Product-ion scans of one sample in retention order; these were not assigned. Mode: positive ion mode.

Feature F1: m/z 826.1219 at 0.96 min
146.0596 36
188.0710 310
189.0735 61
205.0969 115
206.0976 28
209.0791 82
622.0272 999
623.0347 163
644.0089 40

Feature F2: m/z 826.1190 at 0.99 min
146.0605 35
188.0704 333
189.0733 43
205.0959 124
206.1000 20
209.0787 43
622.0298 999
623.0358 116
624.0424 21

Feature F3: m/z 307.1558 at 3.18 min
111.0435 179
123.0794 133
139.0378 999
140.0432 94
163.0369 87
163.1260 86
175.0865 73
181.0471 222
207.1100 71
249.1098 87

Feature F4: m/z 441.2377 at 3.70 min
126.0895 36
239.1024 42
243.1227 186
253.1009 55
267.1190 53
298.1388 65
316.1547 999
317.1564 205
318.1582 35
439.1850 50

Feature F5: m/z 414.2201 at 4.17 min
152.0728 30
191.1176 999
192.1205 105
195.0965 31
209.0785 93
223.0946 30
255.1223 52
288.1213 97
373.1944 31
414.2199 106

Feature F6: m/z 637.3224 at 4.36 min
333.0616 32
343.1652 310
344.1731 999
345.1768 188
346.1792 30
469.2562 178
470.2586 44
512.2394 139
513.2409 40
637.3225 389

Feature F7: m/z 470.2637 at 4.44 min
156.0748 208
166.0862 196
209.0783 149
211.0934 70
267.1199 63
281.1363 67
344.1738 170
345.1808 999
346.1820 223
470.2655 488

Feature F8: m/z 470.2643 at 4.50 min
123.0412 83
166.0864 148
181.0848 101
209.0782 122
223.0940 89
267.1193 114
344.1696 72
345.1806 999
346.1812 270
470.2644 599

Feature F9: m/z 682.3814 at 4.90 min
123.0400 116
137.0567 154
197.0781 197
209.0778 161
255.1182 143
275.1740 192
293.1805 123
381.1863 122
470.2633 219
682.3776 999

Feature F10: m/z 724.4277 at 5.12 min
137.0561 64
150.0919 65
197.0777 73
255.1194 69
275.1749 199
293.1804 67
470.2622 132
595.3448 123
596.3540 67
724.4273 999

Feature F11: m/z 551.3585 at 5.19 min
126.0918 40
299.1747 111
300.1823 209
301.1912 627
302.1929 116
426.2754 999
427.2786 221
428.2815 65
549.3469 75
551.3582 640

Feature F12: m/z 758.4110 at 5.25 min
137.0553 93
197.0766 80
209.0766 63
275.1748 172
276.1804 80
470.2672 153
595.3442 92
615.3166 67
714.4234 105
758.4133 999

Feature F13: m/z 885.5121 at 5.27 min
209.0791 40
211.0916 23
267.1167 22
343.1646 34
468.2508 49
593.3375 23
760.4276 176
761.4357 70
883.4927 85
885.5135 999

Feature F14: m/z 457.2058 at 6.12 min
99.0443 163
121.0623 173
123.0407 306
133.1012 155
137.0563 350
139.0755 153
181.0826 187
197.0770 312
413.2665 999
414.2715 326

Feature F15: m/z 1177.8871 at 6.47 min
339.2682 53
357.2788 999
358.2822 260
359.2856 32
375.2893 172
376.2932 45
767.5814 24
785.5924 126
786.5961 64

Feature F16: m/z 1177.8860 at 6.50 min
339.2673 48
357.2792 999
358.2827 272
359.2828 31
375.2885 164
376.2916 49
767.5824 24
785.5894 83
786.5938 57

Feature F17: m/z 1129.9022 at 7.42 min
149.1321 38
163.1464 31
191.1785 28
195.1373 45
249.1850 33
323.2733 66
341.2841 160
359.2939 999
360.2975 238
361.3011 35

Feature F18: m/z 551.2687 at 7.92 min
123.0404 373
123.0802 229
137.0590 269
181.0823 318
193.0839 176
197.0775 258
251.1278 181
267.1189 202
523.2692 363
551.2653 999

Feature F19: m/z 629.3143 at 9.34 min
123.0404 817
123.0788 430
137.0573 567
181.0835 766
195.0977 394
197.0766 542
209.0765 608
255.1206 579
329.1567 999
341.1556 523

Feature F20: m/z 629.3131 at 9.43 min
123.0414 930
137.0561 530
181.0836 703
183.0625 313
195.0999 362
197.0785 383
209.0786 547
255.1199 570
313.1654 424
329.1564 999

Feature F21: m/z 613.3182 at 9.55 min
123.0413 999
137.0572 586
181.0835 592
195.1004 472
197.0782 515
209.0780 495
255.1188 470
311.1468 407
329.1570 871
341.1566 416

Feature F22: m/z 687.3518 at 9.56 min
123.0415 841
137.0565 512
181.0835 544
195.0994 559
197.0786 498
209.0784 821
237.1108 558
255.1199 762
329.1569 999
385.1833 495

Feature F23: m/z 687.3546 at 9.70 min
123.0407 657
137.0575 502
181.0830 640
193.0813 458
197.0761 545
209.0782 605
251.1245 461
255.1213 719
329.1574 999
385.1829 525

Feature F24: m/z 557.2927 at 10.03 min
123.0413 999
123.0808 476
139.0727 427
181.0830 700
195.0977 390
197.0789 410
209.0784 425
223.0929 387
295.1508 390
313.1635 482

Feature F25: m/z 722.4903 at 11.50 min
439.2038 138
495.2666 837
496.2689 247
551.3291 999
552.3334 394
607.3895 831
608.3959 369
663.4534 634
664.4566 290
685.4337 143

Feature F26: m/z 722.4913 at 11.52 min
439.2017 146
495.2659 854
496.2684 262
551.3287 999
552.3331 334
607.3907 872
608.3934 325
663.4537 604
664.4583 247
685.4333 163

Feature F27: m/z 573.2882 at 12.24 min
123.0409 563
137.0566 463
181.0823 595
183.0612 430
197.0781 690
209.0764 418
255.1212 661
311.1472 344
313.1622 450
329.1574 999

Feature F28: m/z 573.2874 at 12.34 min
123.0417 746
137.0565 520
181.0831 638
195.0990 421
237.1091 361
255.1198 665
267.1190 370
313.1623 611
329.1562 999
573.2869 395

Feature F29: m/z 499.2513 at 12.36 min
123.0412 999
137.0573 448
181.0829 741
183.0631 375
195.0987 597
197.0786 381
209.0770 494
223.0942 505
237.1086 596
255.1214 918

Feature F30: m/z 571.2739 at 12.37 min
123.0412 926
137.0578 570
181.0833 999
193.0839 416
197.0765 439
209.0782 570
237.1093 395
255.1195 732
295.1530 494
329.1546 918

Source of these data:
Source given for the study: Homo sapiens
MS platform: maXis
Run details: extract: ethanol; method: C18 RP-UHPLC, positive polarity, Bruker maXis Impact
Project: CIAO C18-LC-MS/MS Positive Polarity
